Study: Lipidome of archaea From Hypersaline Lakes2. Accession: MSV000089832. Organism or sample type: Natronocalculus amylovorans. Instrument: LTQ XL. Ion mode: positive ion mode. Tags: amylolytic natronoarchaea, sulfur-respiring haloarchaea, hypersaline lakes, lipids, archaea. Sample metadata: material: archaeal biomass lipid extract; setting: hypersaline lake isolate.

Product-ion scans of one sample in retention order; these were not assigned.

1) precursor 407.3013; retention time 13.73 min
#m/z (Th)|Abund
360.235|999
361.212|223

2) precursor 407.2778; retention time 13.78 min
#m/z (Th)|Abund
360.151|999
361.121|275

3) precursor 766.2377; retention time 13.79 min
#m/z (Th)|Abund
336.148|64
338.277|536
381.992|146
383.355|121
384.003|999
406.046|90
407.280|54
408.257|45
747.389|73
749.150|52
764.206|92

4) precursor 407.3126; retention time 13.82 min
#m/z (Th)|Abund
360.117|999
361.162|269
362.153|44

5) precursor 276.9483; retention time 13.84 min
#m/z (Th)|Abund
94.916|52
109.108|151
121.130|112
149.014|65
174.891|57
191.106|85
199.047|42
216.980|999
219.081|153
258.997|87

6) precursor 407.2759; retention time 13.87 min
#m/z (Th)|Abund
360.165|999
361.210|255

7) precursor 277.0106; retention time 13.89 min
#m/z (Th)|Abund
150.077|86
191.224|256
199.100|211
216.994|999

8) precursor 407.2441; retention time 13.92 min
#m/z (Th)|Abund
360.124|999
361.216|278

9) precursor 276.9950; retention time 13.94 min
#m/z (Th)|Abund
98.069|53
163.113|272
188.040|275
191.190|87
198.972|146
216.949|999
218.864|193
259.182|142

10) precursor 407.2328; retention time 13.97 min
#m/z (Th)|Abund
360.202|999
361.167|219

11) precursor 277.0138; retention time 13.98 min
#m/z (Th)|Abund
137.182|50
199.033|133
217.099|999
258.968|146

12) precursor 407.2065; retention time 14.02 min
#m/z (Th)|Abund
360.082|999
361.169|233
407.207|44

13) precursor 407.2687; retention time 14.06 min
#m/z (Th)|Abund
360.139|999
361.225|259

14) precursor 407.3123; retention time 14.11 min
#m/z (Th)|Abund
360.087|999
361.124|288
362.245|45

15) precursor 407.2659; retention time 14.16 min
#m/z (Th)|Abund
360.171|999
361.111|257

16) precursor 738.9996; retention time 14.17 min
#m/z (Th)|Abund
310.253|262
338.176|374
354.306|45
355.963|529
384.040|999
495.203|51
679.246|47
681.191|88
703.316|78
719.214|156
720.287|169
721.222|205
722.201|66
737.184|110

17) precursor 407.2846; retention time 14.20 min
#m/z (Th)|Abund
360.233|999
361.210|223

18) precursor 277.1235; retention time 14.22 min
#m/z (Th)|Abund
191.044|105
199.083|190
205.236|149
216.998|999
259.063|116

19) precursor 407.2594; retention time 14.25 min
#m/z (Th)|Abund
360.151|999
361.129|284

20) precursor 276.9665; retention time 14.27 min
#m/z (Th)|Abund
95.122|48
149.029|48
179.154|45
216.927|999
219.239|92
259.044|95

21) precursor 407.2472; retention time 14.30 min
#m/z (Th)|Abund
360.079|999
361.194|269

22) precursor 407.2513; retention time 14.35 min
#m/z (Th)|Abund
360.161|999
361.187|235

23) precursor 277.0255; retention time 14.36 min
#m/z (Th)|Abund
149.104|170
165.185|92
198.949|626
205.808|54
216.983|999
220.065|73
257.113|94
259.108|104
275.048|54

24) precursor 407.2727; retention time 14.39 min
#m/z (Th)|Abund
360.175|999
361.193|256

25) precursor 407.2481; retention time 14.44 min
#m/z (Th)|Abund
360.170|999
361.110|264

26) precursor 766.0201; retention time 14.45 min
#m/z (Th)|Abund
336.229|278
338.197|573
368.213|316
378.942|147
379.994|155
381.430|239
382.089|883
383.199|393
384.081|999
406.151|723
407.166|203
408.250|187
728.633|199
747.204|676
748.216|267
749.317|252
763.616|297
764.305|359

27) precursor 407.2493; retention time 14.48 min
#m/z (Th)|Abund
360.223|999
361.189|259
407.244|41

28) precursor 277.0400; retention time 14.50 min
#m/z (Th)|Abund
81.073|122
163.011|67
198.778|89
217.073|999
219.070|119

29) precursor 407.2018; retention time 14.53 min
#m/z (Th)|Abund
360.148|999
361.156|261

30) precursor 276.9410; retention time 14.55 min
#m/z (Th)|Abund
163.083|47
216.969|999
258.989|196
275.071|52

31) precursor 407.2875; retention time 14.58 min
#m/z (Th)|Abund
360.142|999
361.129|283

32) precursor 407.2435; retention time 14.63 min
#m/z (Th)|Abund
360.110|999
361.175|273

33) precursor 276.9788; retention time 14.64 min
#m/z (Th)|Abund
199.096|48
217.020|999

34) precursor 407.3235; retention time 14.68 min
#m/z (Th)|Abund
360.169|999
361.105|280

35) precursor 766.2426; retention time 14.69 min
#m/z (Th)|Abund
336.270|56
338.210|557
368.215|53
382.108|113
383.969|999
406.205|109
747.129|57
748.074|64
749.185|46
764.104|80

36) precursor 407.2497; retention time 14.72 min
#m/z (Th)|Abund
360.156|999
361.197|237

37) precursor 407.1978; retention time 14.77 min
#m/z (Th)|Abund
360.128|999
361.220|271
362.143|46

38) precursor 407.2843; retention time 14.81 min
#m/z (Th)|Abund
360.155|999
361.100|300

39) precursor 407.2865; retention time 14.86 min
#m/z (Th)|Abund
360.131|999
361.204|284

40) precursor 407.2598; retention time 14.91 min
#m/z (Th)|Abund
360.141|999
361.200|241

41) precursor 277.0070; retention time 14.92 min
#m/z (Th)|Abund
179.127|78
216.967|999
220.163|99
257.065|88
258.993|287

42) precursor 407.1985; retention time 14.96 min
#m/z (Th)|Abund
360.220|999
361.156|208
407.204|47

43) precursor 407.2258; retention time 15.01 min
#m/z (Th)|Abund
360.137|999
361.084|272

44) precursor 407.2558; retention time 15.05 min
#m/z (Th)|Abund
360.164|999
361.165|246
362.199|40

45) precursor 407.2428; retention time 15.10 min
#m/z (Th)|Abund
360.146|999
361.112|267

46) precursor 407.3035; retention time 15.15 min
#m/z (Th)|Abund
360.145|999
361.225|260

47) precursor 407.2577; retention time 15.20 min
#m/z (Th)|Abund
360.175|999
361.126|263

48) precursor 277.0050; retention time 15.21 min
#m/z (Th)|Abund
164.077|55
193.138|42
216.989|999
258.962|142

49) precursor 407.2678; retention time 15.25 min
#m/z (Th)|Abund
360.144|999
361.226|270

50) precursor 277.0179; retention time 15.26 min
#m/z (Th)|Abund
163.170|129
216.939|999
259.007|152
277.021|83

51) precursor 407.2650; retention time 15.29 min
#m/z (Th)|Abund
360.159|999
361.217|234

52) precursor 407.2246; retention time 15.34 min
#m/z (Th)|Abund
360.201|999
361.228|220

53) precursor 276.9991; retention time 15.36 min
#m/z (Th)|Abund
94.986|90
109.086|46
120.919|62
178.874|69
192.191|71
199.064|69
215.072|116
216.933|999
219.190|53
259.043|96

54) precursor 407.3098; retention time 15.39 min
#m/z (Th)|Abund
360.205|999
361.216|227

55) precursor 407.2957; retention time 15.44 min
#m/z (Th)|Abund
360.169|999
361.218|266

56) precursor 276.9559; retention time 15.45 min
#m/z (Th)|Abund
149.164|43
163.020|70
193.156|59
199.012|117
216.993|999

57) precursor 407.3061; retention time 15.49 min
#m/z (Th)|Abund
360.149|999
361.230|274

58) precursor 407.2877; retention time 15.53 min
#m/z (Th)|Abund
360.135|999
361.185|270
362.298|44

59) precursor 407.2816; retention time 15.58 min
#m/z (Th)|Abund
360.157|999
361.156|244
362.210|44

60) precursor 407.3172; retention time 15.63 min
#m/z (Th)|Abund
360.102|999
361.185|263

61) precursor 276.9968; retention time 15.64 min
#m/z (Th)|Abund
121.137|57
198.959|79
215.760|40
217.077|999
219.245|153
259.143|239

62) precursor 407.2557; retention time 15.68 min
#m/z (Th)|Abund
360.160|999
361.121|292

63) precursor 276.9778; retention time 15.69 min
#m/z (Th)|Abund
120.889|41
149.147|110
199.060|159
205.109|42
215.110|45
216.929|999
259.030|93
275.223|54

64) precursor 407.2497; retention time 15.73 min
#m/z (Th)|Abund
360.169|999
361.206|252

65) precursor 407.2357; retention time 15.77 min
#m/z (Th)|Abund
360.103|999
361.140|233

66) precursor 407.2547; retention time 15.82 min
#m/z (Th)|Abund
360.109|999
361.202|249

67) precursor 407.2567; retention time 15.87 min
#m/z (Th)|Abund
360.156|999
361.138|276

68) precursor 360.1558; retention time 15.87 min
#m/z (Th)|Abund
162.932|349
197.044|999
332.160|144

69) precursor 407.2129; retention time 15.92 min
#m/z (Th)|Abund
360.153|999
361.108|255

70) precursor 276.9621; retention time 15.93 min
#m/z (Th)|Abund
176.920|45
198.917|150
217.040|999
218.842|41

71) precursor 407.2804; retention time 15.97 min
#m/z (Th)|Abund
360.127|999
361.149|280

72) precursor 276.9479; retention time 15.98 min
#m/z (Th)|Abund
106.050|68
135.158|71
165.173|160
214.961|41
217.154|999
235.296|81
259.088|150
260.269|78

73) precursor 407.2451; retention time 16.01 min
#m/z (Th)|Abund
360.111|999
361.177|267

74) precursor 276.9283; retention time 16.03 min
#m/z (Th)|Abund
149.085|60
198.999|243
216.990|999
259.249|56
